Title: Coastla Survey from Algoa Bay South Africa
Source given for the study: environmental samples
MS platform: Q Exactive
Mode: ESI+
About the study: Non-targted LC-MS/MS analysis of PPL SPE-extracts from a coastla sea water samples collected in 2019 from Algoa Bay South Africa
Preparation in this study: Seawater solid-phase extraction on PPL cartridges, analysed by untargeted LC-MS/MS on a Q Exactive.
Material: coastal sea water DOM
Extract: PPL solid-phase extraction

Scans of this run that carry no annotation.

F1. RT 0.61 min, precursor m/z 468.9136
strong (>30%): 80.9484 82.9454 96.9222
medium (5-30%): 90.9770 98.9194 112.8960 216.9229 292.7848 294.7823
weak (<5%): 114.8936 138.9062 140.9034 158.9644 196.8650 198.8624 206.8939 224.8642 234.8266 290.7870

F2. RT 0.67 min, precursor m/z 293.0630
strong (>30%): 80.9484 293.0627
medium (5-30%): 82.9455
weak (<5%): 114.8933 235.0662

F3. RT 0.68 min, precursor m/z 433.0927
strong (>30%): 365.1061
medium (5-30%): 80.9484 82.9454 104.9926 165.0008 203.0526 256.1040 257.1070 258.9332 267.0457 387.0887
weak (<5%): 150.9853 178.9924 185.0416 185.0977 196.8643 198.8621 200.9743 256.8210 277.0891

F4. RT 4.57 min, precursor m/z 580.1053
strong (>30%): 272.0678 273.0755 397.0851 456.1587
medium (5-30%): 184.0900 303.0318
weak (<5%): 95.0606 185.0978 275.0365 500.1487

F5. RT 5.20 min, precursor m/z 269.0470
strong (>30%): 223.9890
medium (5-30%): 143.0729 269.0470
weak (<5%): 80.9484

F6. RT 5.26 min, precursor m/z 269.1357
strong (>30%): 223.9891
medium (5-30%): 143.0730 269.1354

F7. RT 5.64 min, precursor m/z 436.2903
strong (>30%): 104.1074 436.2904
medium (5-30%): 132.1019
weak (<5%): 86.0969 149.0235

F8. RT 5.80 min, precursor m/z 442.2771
strong (>30%): 339.2140
medium (5-30%): 355.2088 383.2044 442.2773

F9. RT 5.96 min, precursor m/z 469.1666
strong (>30%): 382.0982 395.1299
medium (5-30%): 366.1031 469.1664
weak (<5%): 162.9935 409.1449 425.1822

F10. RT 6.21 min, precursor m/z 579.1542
strong (>30%): 145.0607 306.0582
medium (5-30%): 450.1108
weak (<5%): 76.0400 99.0557 116.0347 199.0716 274.1035 289.0981 432.0998

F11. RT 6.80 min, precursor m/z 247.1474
strong (>30%): 100.0761 174.0583
medium (5-30%): 124.0870
weak (<5%): 146.0632 247.1473

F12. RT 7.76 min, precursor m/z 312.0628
strong (>30%): 312.0631
medium (5-30%): 253.2352
weak (<5%): 86.0971 209.1168 214.9948

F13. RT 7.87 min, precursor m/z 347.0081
strong (>30%): 80.9484 319.0133 347.0089
medium (5-30%): 198.9711 220.9337 329.1456
weak (<5%): 82.0644 90.9773 91.0545 95.0867 107.0858 121.0651 124.9524 142.9625 189.1253 216.9805 278.8938 291.3206 297.0325 311.1648 315.0416 337.0220

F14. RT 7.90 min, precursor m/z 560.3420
strong (>30%): 104.1073 560.3425
medium (5-30%): 86.0970 132.1019

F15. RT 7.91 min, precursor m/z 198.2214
strong (>30%): 91.0548 198.2215
medium (5-30%): 153.0370 181.1234
weak (<5%): 83.8956

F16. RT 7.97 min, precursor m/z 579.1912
strong (>30%): 491.1759 519.1705 547.1646
medium (5-30%): 107.0500 272.0691 273.0786 320.2618 385.1349 397.1331 398.1402 401.1290 412.1214 416.1530 430.1324 445.1535 473.1543 501.1616 547.0867 551.1915
weak (<5%): 340.1992

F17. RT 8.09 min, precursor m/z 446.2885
strong (>30%): 446.2888
medium (5-30%): 158.0436 428.2775
weak (<5%): 80.9478

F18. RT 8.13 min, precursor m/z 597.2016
strong (>30%): 521.1857
medium (5-30%): 107.0496 402.1361 414.1339 417.1224 430.1318 431.1394 537.1794
weak (<5%): 325.0991 385.1310 389.1320 403.1425 413.1271 427.1454 441.1239 459.1340

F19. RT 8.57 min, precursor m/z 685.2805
strong (>30%): 139.1230 519.1695 547.1649
medium (5-30%): 398.1420 491.1753 545.1525 685.2800
weak (<5%): 137.1065 143.8548 149.8641 234.0911 343.1475 397.1327 416.6749 489.1559

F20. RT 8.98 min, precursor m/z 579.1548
strong (>30%): 433.1183 458.2960 476.3066
medium (5-30%): 234.0914 248.0706 266.0821 314.0814 387.1137 389.1290 405.1233 413.1262 417.1233 457.2917 475.3063 492.3001 520.2984 535.1617 579.1535
weak (<5%): 220.0771 292.0601 377.1278 502.2837

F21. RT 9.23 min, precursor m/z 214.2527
strong (>30%): 102.0012 214.2527

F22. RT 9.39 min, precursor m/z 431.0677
strong (>30%): 91.0578 344.9762
medium (5-30%): 133.0646 415.0362
weak (<5%): 93.0370 177.0612 184.0730 326.9651

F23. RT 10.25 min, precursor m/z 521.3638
strong (>30%): 418.3007 434.2955
medium (5-30%): 417.2972 433.2922 462.2904 521.3658
weak (<5%): 111.0426

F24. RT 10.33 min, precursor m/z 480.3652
strong (>30%): 377.3024 393.2971 480.3654
weak (<5%): 104.1073

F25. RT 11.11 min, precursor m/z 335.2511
strong (>30%): 116.0530
medium (5-30%): 88.0220 335.2513

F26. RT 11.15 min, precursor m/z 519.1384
strong (>30%): 167.0554 299.0616
medium (5-30%): 91.0579 149.0449 225.0428 239.0949 281.0505 283.0301 344.9762 359.0282 415.0365
weak (<5%): 221.0837 223.0634 266.9991

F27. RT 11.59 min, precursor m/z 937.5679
strong (>30%): 617.2604
medium (5-30%): 529.2474 544.2303 557.2387 585.2329 589.2603 895.5522
weak (<5%): 91.9470 93.1255 129.0458 176.0184 282.1364 285.1579 297.1606 298.1700 497.1847 599.2463 601.2264 602.2377 757.1248

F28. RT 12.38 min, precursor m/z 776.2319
strong (>30%): 91.0578 223.0634 225.0427 285.0093 299.0613 355.0696 359.0280
medium (5-30%): 149.0448 167.0552 227.0220 239.0946 268.9780 281.0506 283.0299 297.0819 303.0198 341.0172 342.9969 344.9760 371.1009 373.0801 429.0882

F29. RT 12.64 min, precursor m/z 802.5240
strong (>30%): 596.3257 597.3311 598.3369 802.5253
medium (5-30%): 480.8395 508.2693 510.2883 525.3168 551.3261 552.3104 553.3058 554.3066 578.3180 579.3277 580.3262 595.3168 773.8917
weak (<5%): 147.0184 195.7715 349.0165

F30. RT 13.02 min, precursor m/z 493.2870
strong (>30%): 97.0289 493.2871
medium (5-30%): 164.9891 194.9998 237.0103
weak (<5%): 104.9683 122.9785 138.9733 218.9998

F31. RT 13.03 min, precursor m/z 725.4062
strong (>30%): 534.2615 535.2702 725.4061
medium (5-30%): 435.2543 447.2177 461.2331 507.2738
weak (<5%): 95.0857 115.1242 133.1013 202.2114 434.2505

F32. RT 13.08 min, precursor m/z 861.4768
strong (>30%): 583.2523 861.4768
medium (5-30%): 270.9857 323.1952 329.0275 605.2365
weak (<5%): 182.9706 198.9649 210.9660 226.9514 228.9756 249.9163 286.9814 288.9972 301.2111 323.0392 503.2989

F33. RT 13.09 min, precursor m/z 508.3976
strong (>30%): 421.3287 508.3972
medium (5-30%): 90.9771 405.3339
weak (<5%): 104.1074 158.9640 226.9516

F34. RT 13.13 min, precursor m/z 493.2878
strong (>30%): 97.0289 493.2872
medium (5-30%): 194.9998 232.9282 237.0107
weak (<5%): 104.9689 122.9789 138.9735 164.9891 219.0001 250.9383
